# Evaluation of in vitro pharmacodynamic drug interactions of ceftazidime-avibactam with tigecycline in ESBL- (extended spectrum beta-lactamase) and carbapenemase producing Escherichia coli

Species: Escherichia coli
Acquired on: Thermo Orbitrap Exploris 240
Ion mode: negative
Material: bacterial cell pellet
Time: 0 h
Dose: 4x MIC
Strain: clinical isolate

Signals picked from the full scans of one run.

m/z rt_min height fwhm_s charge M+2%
199.1342 1.49 2.4e5 7 - -
93.0095 1.49 2.2e5 6 - -
137.0358 1.49 2.0e5 4 - -
161.0471 1.49 1.9e5 5 - -
75.0088 1.49 1.7e5 3 - -
147.0314 1.49 1.7e5 4 - -
89.0146 1.49 1.7e5 3 - -
120.0205 1.49 1.7e5 3 - -
148.0631 1.49 1.5e5 12 - -
143.0366 1.49 1.4e5 5 - -
64.0068 1.49 1.3e5 3 - -
80.0255 1.49 1.2e5 13 - -
85.0044 1.49 9.4e4 4 - -
86.0248 1.49 9.0e4 7 - -
218.1048 1.49 8.9e4 9 - -
369.3018 1.49 8.5e4 8 - -
311.1866 1.50 6.4e5 5 1 -
79.9438 1.50 3.6e5 4 - -
83.0581 1.50 2.5e5 6 - -
701.9951 1.50 2.0e5 16 - -
345.1018 1.50 1.3e5 4 - -
295.1376 1.50 1.0e5 6 - -
189.0909 1.50 7.9e4 10 - -
101.0609 1.51 1.9e6 18 - -
243.1967 1.51 5.0e5 5 1 -
241.1811 1.51 1.6e5 6 - -
341.2702 1.51 1.2e5 4 - -
249.1134 1.52 2.1e6 5 1 -
197.1549 1.52 1.3e5 9 - -
195.1393 1.52 1.3e5 6 - -
270.2076 1.52 1.2e5 4 - -
257.2125 1.52 1.0e5 10 - -
381.2322 1.52 9.3e4 4 - -
82.8345 1.54 5.7e5 3 - -
239.1291 1.54 4.1e5 8 - -
295.1553 1.54 2.3e5 4 - -
85.9490 1.54 2.3e5 3 - -
229.1811 1.54 2.0e5 9 - -
715.0034 1.54 1.5e5 13 - -
298.1299 1.54 1.1e5 27 - -
455.1746 1.54 8.3e4 3 - -
116.9287 1.55 1.6e6 21 - -
83.0584 1.55 9.4e5 3 - -
185.1185 1.55 7.0e5 5 - -
236.0965 1.55 5.1e5 4 - -
771.5176 1.55 4.6e5 5 1 -
761.5331 1.55 3.9e5 6 1 -
83.1699 1.55 2.8e5 4 - -
85.9997 1.55 2.3e5 23 - -
141.0922 1.55 1.7e5 4 - -
182.9888 1.55 1.3e5 19 - -
355.1955 1.55 1.1e5 6 - -
86.0605 1.55 9.0e4 3 - -
281.1430 1.55 9.0e4 5 - -
179.8736 1.55 8.4e4 3 - -
733.5023 1.56 2.0e6 4 1 13
79.9438 1.56 1.4e6 4 - -
665.4398 1.56 1.1e6 4 1 -
722.5077 1.56 1.1e6 4 1 -
845.6573 1.56 5.9e5 4 1 -
759.5176 1.56 5.8e5 4 1 -
743.4868 1.56 4.5e5 4 1 -
731.4864 1.56 4.4e5 4 1 -
80.0553 1.56 3.9e5 3 - -
707.4869 1.56 2.0e5 4 1 -
277.1445 1.56 1.9e5 6 - -
279.1602 1.56 1.7e5 4 - -
82.9460 1.56 1.6e5 3 - -
349.1328 1.56 1.6e5 4 - -
341.1797 1.56 1.5e5 5 - -
309.1750 1.56 1.4e5 3 - -
235.0976 1.56 1.4e5 3 - -
674.4684 1.56 1.3e5 4 - -
247.1375 1.56 1.2e5 4 - -
79.7199 1.56 1.1e5 3 - -
255.1240 1.57 1.1e6 5 1 -
761.4974 1.57 7.0e5 4 1 -
200.9996 1.57 5.4e5 3 - -
663.4240 1.57 3.2e5 4 1 -
215.1654 1.57 3.1e5 8 - -
705.4707 1.57 3.0e5 4 - -
673.4815 1.57 1.7e5 2 - -
193.0872 1.57 1.3e5 8 - -
62.0215 1.57 8.2e4 4 - -
269.1396 1.58 1.6e6 3 1 -
763.5125 1.58 1.1e6 4 1 -
459.2062 1.58 9.8e5 3 - -
735.4817 1.58 9.6e5 4 1 -
789.5282 1.58 9.1e5 3 1 7
206.9600 1.58 7.8e5 3 - -
728.5234 1.58 5.5e5 4 1 -
241.1448 1.58 4.2e5 8 - -
79.3906 1.58 3.9e5 3 - -
273.1346 1.58 3.3e5 4 - -
199.9528 1.58 2.8e5 4 - -
285.1345 1.58 2.8e5 4 - -
671.4656 1.58 2.5e5 3 - -
499.2372 1.58 2.4e5 3 - -
327.1639 1.58 1.9e5 3 - -
745.5584 1.58 1.7e5 15 - -
203.8692 1.59 1.9e6 2 - -
149.9449 1.59 1.9e6 3 - -
125.9004 1.59 1.9e6 2 - -
112.9857 1.59 1.8e6 2 - -
76.5000 1.59 1.8e6 2 - -
205.8673 1.59 1.5e6 2 - -
200.0931 1.59 1.5e6 3 - -
634.4455 1.59 1.4e6 3 1 8
187.1342 1.59 1.4e6 3 - -
197.0821 1.59 1.2e6 2 - -
125.8992 1.59 1.1e6 3 - -
691.5106 1.59 1.0e6 2 1 -
377.1644 1.59 9.5e5 3 - -
181.0179 1.59 9.4e5 2 - -
227.1291 1.59 8.5e5 2 - -
127.8975 1.59 8.0e5 2 - -
700.4910 1.59 7.8e5 2 - -
266.0745 1.59 7.5e5 3 1 -
632.4298 1.59 7.5e5 3 1 -
704.4872 1.59 7.3e5 2 1 -
101.0245 1.59 6.4e5 4 - -
169.0872 1.59 5.8e5 3 - -
159.1029 1.59 5.6e5 6 - -
217.1447 1.59 5.4e5 2 - -
216.9945 1.59 5.3e5 2 - -
257.1397 1.59 5.0e5 3 - -
201.1498 1.59 4.9e5 3 - -
275.1403 1.59 4.7e5 4 1 -
658.4433 1.59 4.6e5 2 - -
730.5026 1.59 4.6e5 2 - -
674.4764 1.59 4.4e5 3 1 -
659.4468 1.59 4.4e5 3 - -
76.6115 1.59 4.2e5 2 - -
292.8020 1.59 4.2e5 2 - -
676.4923 1.59 4.1e5 2 - -
251.0595 1.59 4.1e5 3 - -
294.7998 1.59 4.0e5 2 - -
79.6146 1.59 3.9e5 3 - -
199.0978 1.59 3.8e5 3 - -
187.0977 1.59 3.8e5 4 - -
712.4921 1.59 3.8e5 3 1 -
732.5183 1.59 3.7e5 3 - -
229.1447 1.59 3.7e5 2 - -
730.5392 1.59 3.7e5 3 - -
685.4635 1.59 3.5e5 4 - -
207.8655 1.59 3.4e5 2 - -
740.5233 1.59 3.1e5 3 1 -
293.9867 1.59 2.8e5 2 - -
215.1291 1.59 2.7e5 3 - -
243.1240 1.59 2.7e5 2 - -
201.1133 1.59 2.5e5 3 - -
183.1392 1.59 2.2e5 5 - -
606.4138 1.59 2.1e5 4 - -
245.1396 1.59 2.1e5 3 - -
758.5336 1.59 2.1e5 3 - -
648.4608 1.59 1.9e5 2 - -
259.1916 1.59 1.9e5 3 - -
153.0923 1.59 1.9e5 3 - -
241.0307 1.59 1.9e5 4 - -
299.1614 1.59 1.9e5 4 - -
173.0824 1.59 1.7e5 4 - -
87.0088 1.59 1.7e5 23 - -
267.0909 1.59 1.7e5 4 - -
239.9704 1.59 1.7e5 6 - -
76.2760 1.59 1.6e5 3 - -
259.1553 1.59 1.5e5 4 - -
229.1083 1.59 1.5e5 3 - -
684.4598 1.59 1.5e5 5 - -
225.1499 1.59 1.5e5 7 - -
243.1603 1.59 1.4e5 6 - -
329.2337 1.59 1.4e5 4 - -
201.9512 1.59 1.3e5 4 - -
285.2074 1.59 1.3e5 3 - -
710.4762 1.59 1.3e5 3 - -
179.0716 1.59 1.2e5 4 - -
335.2231 1.59 1.1e5 4 - -
61.9890 1.59 1.0e5 5 - -
73.3854 1.59 9.3e4 3 - -
245.8451 1.60 2.0e6 3 - -
247.8432 1.60 2.0e6 3 - -
399.6666 1.60 2.0e6 2 - -
269.8897 1.60 1.9e6 3 - -
303.7657 1.60 1.8e6 3 - -
271.8878 1.60 1.8e6 3 - -
169.0985 1.60 1.6e6 3 - -
216.8305 1.60 1.5e6 3 - -
177.0923 1.60 1.4e6 3 - -
301.7676 1.60 1.4e6 3 - -
173.1185 1.60 1.3e6 3 - -
163.0767 1.60 1.2e6 3 - -
305.7637 1.60 1.2e6 3 - -
103.9568 1.60 1.1e6 3 - -
336.7761 1.60 1.0e6 3 - -
85.0296 1.60 1.0e6 3 - -
327.8104 1.60 1.0e6 3 - -
259.1090 1.60 9.7e5 3 - -
325.1197 1.60 9.5e5 2 - -
180.9570 1.60 9.3e5 3 - -
240.8758 1.60 8.6e5 3 - -
249.8408 1.60 8.1e5 3 - -
199.1091 1.60 8.1e5 2 - -
325.8122 1.60 7.4e5 3 - -
318.7244 1.60 7.2e5 2 - -
157.0872 1.60 7.1e5 4 - -
338.7740 1.60 6.4e5 3 - -
334.7781 1.60 6.3e5 3 - -
183.1029 1.60 5.8e5 3 - -
356.1039 1.60 5.4e5 2 - -
392.6989 1.60 4.9e5 3 - -
105.9550 1.60 4.8e5 3 - -
273.8860 1.60 4.4e5 2 - -
205.0873 1.60 3.9e5 2 - -
394.6968 1.60 3.8e5 3 - -
520.3047 1.60 3.6e5 3 - -
204.1244 1.60 3.3e5 2 - -
218.8283 1.60 3.0e5 3 - -
261.1247 1.60 3.0e5 3 - -
213.1135 1.60 2.8e5 3 - -
192.8895 1.60 2.7e5 3 - -
309.1249 1.60 2.5e5 2 - -
211.0978 1.60 2.2e5 3 - -
492.2737 1.60 2.2e5 3 - -
136.8630 1.60 2.1e5 4 - -
494.2894 1.60 2.1e5 3 - -
134.0474 1.60 2.0e5 5 - -
156.9125 1.60 1.7e5 4 - -
127.0766 1.60 1.6e5 6 - -
185.0820 1.60 1.6e5 4 - -
215.0927 1.60 1.6e5 4 - -
149.0610 1.60 1.3e5 2 - -
214.1451 1.60 1.3e5 3 - -
208.9187 1.60 1.2e5 4 - -
71.0139 1.60 9.9e4 25 - -
227.7940 1.61 8.4e5 2 - -
464.2787 1.61 6.1e5 4 1 -
233.0934 1.61 5.7e5 3 - -
294.8702 1.61 4.0e5 2 - -
292.8725 1.61 3.6e5 3 - -
182.9552 1.61 2.7e5 2 - -
227.9842 1.61 2.3e5 3 - -
283.9066 1.61 2.0e5 3 - -
155.0828 1.61 1.7e5 3 - -
285.9048 1.61 1.6e5 3 - -
132.8680 1.62 1.7e6 3 - -
194.9740 1.62 1.2e6 4 - -
134.8651 1.62 8.6e5 78 - -
87.0452 1.62 6.0e5 12 - -
196.9722 1.62 5.1e5 4 - -
143.0716 1.62 2.8e5 7 - -
241.0833 1.62 2.6e5 3 - -
153.0672 1.62 1.3e5 3 - -
134.8663 1.63 4.7e5 61 - -
185.0934 1.63 1.3e5 3 - -
412.3189 1.63 8.9e4 4 - -
61.0182 1.64 2.3e6 8 - -
424.2478 1.64 3.7e5 7 1 -
319.1303 1.64 1.9e5 6 1 -
198.0788 1.64 1.7e5 3 - -
225.0896 1.64 1.4e5 4 - -
137.0246 1.64 1.3e5 3 - -
173.0837 1.64 1.3e5 4 - -
163.0628 1.64 1.3e5 5 - -
183.0679 1.64 1.2e5 4 - -
210.0787 1.64 1.1e5 4 - -
175.0628 1.64 1.1e5 4 - -
177.0784 1.64 1.0e5 4 - -
161.0835 1.64 9.9e4 4 - -
129.0195 1.64 9.8e4 6 - -
189.0785 1.64 9.5e4 3 - -
158.8711 1.64 7.8e4 6 - -
134.8948 1.65 3.4e5 28 - -
714.0417 1.66 3.2e5 5 1 -
285.1126 1.66 1.9e5 3 - -
196.0713 1.66 1.6e5 4 - -
247.0590 1.66 9.2e4 6 - -
287.1097 1.66 7.9e4 2 - -
112.0171 1.67 8.0e4 4 - -
132.8681 1.68 1.4e6 6 - -
109.0409 1.68 4.4e5 3 - -
186.1138 1.68 3.1e5 6 1 -
124.0518 1.68 2.0e5 3 - -
107.0365 1.68 1.6e5 3 - -
130.0413 1.68 1.5e5 5 - -
82.0299 1.68 1.0e5 3 - -
138.0675 1.68 8.6e4 5 - -
255.1717 1.68 8.1e4 7 - -
97.0409 1.68 7.7e4 6 - -
61.0182 1.69 2.1e6 2 - -
163.0403 1.69 8.8e5 5 - -
91.0554 1.69 1.7e5 6 - -
173.8293 1.69 1.3e5 63 - -
136.8634 1.71 4.2e5 11 - -
112.0171 1.71 4.1e5 3 - -
245.0294 1.71 4.1e5 2 - -
208.9187 1.71 2.5e5 4 - -
261.0034 1.71 1.9e5 2 - -
133.9919 1.71 1.6e5 4 - -
193.0232 1.71 1.3e5 4 - -
210.9167 1.71 1.3e5 4 - -
85.9997 1.71 8.9e4 76 - -
61.0182 1.72 2.2e6 8 - -
136.8919 1.72 1.2e5 59 - -
461.2551 1.72 7.5e4 9 - -
106.0412 1.74 1.9e6 2 1 -
160.9357 1.74 8.4e4 38 - -
109.0409 1.75 4.0e5 2 - -
145.0522 1.75 2.4e5 7 - -
107.0364 1.75 1.9e5 2 - -
130.0412 1.75 1.6e5 2 - -
124.0518 1.75 1.6e5 3 - -
132.0569 1.75 1.6e5 2 - -
157.0522 1.75 1.3e5 4 - -
92.0255 1.75 1.2e5 2 - -
120.0569 1.75 1.2e5 2 - -
105.0459 1.75 1.1e5 2 - -
133.0521 1.75 9.2e4 3 - -
136.0518 1.75 9.0e4 2 - -
65.9986 1.75 8.7e4 6 - -
163.0840 1.76 7.6e4 6 - -
641.0906 1.76 7.6e4 220 - -
253.1196 1.76 7.5e4 7 - -
169.8339 1.77 8.2e5 63 - -
285.1458 1.77 3.8e5 5 1 -
180.0338 1.77 1.5e5 4 - -
157.8717 1.77 7.5e4 4 - -
141.0171 1.78 1.1e6 3 - -
155.8744 1.79 3.5e5 4 - -
157.8726 1.79 1.1e5 2 - -
132.8680 1.84 1.7e6 41 - -
233.1046 1.84 3.3e5 4 1 -
271.1665 1.84 2.6e5 8 1 -
166.0511 1.85 1.8e5 6 - -
334.1624 1.85 9.7e4 6 - -
253.2175 1.86 1.4e6 270 - -
136.8633 1.86 4.1e5 8 - -
138.8603 1.86 7.5e4 54 - -
106.0412 1.87 8.2e5 4 - -
171.0123 1.87 3.4e5 4 1 -
208.9348 1.87 1.6e5 58 - -
267.0922 1.87 1.5e5 6 1 -
439.2931 1.87 8.0e4 9 1 -
156.9911 1.88 3.1e5 28 - -
100.9337 1.88 9.3e4 7 - -
263.0441 1.88 9.2e4 4 - -
106.0412 1.89 7.3e5 2 - -
203.0352 1.89 4.2e5 4 1 -
277.1559 1.89 1.2e5 6 1 -
202.0271 1.89 8.1e4 4 - -
141.0171 1.91 1.3e6 11 - -
210.9318 1.92 9.2e4 35 - -
65.0146 1.93 4.0e5 4 - -
167.8369 1.94 8.2e5 14 - -
342.2403 1.95 1.2e6 7 1 2
405.2362 1.95 4.9e5 9 1 -
171.8320 1.95 3.2e5 42 - -
254.2208 1.95 2.4e5 262 - -
286.9122 1.95 7.5e4 61 - -
378.2172 1.96 7.1e5 8 1 30
328.1689 1.97 8.0e4 41 - -
203.9396 1.98 9.4e4 6 - -
61.0182 1.99 2.1e6 2 - -
73.0296 1.99 1.4e6 8 - -
232.9249 1.99 9.9e4 60 - -
147.0123 1.99 7.4e4 4 - -
136.8634 2.00 3.8e5 12 - -
61.0181 2.01 2.2e6 3 - -
61.0182 2.03 2.1e6 5 - -
111.0201 2.03 4.9e5 25 - -
329.1529 2.03 1.4e5 63 - -
182.9218 2.05 1.0e5 46 - -
277.1560 2.07 1.0e5 7 - -
61.0182 2.09 2.2e6 5 - -
194.8559 2.09 8.0e4 63 - -
143.0715 2.10 2.3e5 6 - -
61.0182 2.12 2.1e6 4 - -
179.0384 2.14 1.1e5 25 - -
106.0412 2.15 1.3e6 3 1 -
417.1998 2.15 4.4e5 7 1 -
271.1302 2.15 8.8e4 7 - -
107.0365 2.15 7.8e4 6 - -
132.0569 2.15 7.4e4 4 - -
167.8369 2.16 7.6e5 5 - -
354.2041 2.16 3.5e5 8 1 -
136.8634 2.16 3.4e5 3 - -
124.9916 2.16 3.0e5 5 - -
248.0803 2.16 1.2e5 14 - -
390.1810 2.17 4.1e5 7 1 34
165.0229 2.19 9.8e4 6 - -
180.9238 2.21 2.2e5 52 - -
61.0182 2.23 2.2e6 5 - -
126.9531 2.23 7.1e5 4 - -
136.8634 2.23 3.2e5 8 - -
263.1403 2.23 9.2e4 9 1 -
167.8369 2.24 7.2e5 4 - -
141.0171 2.26 1.4e6 21 - -
115.0402 2.26 5.5e5 7 1 -
134.8948 2.27 2.4e5 11 - -
189.1135 2.27 7.6e4 7 - -
61.0182 2.29 2.1e6 6 - -
134.0474 2.31 1.7e6 4 1 -
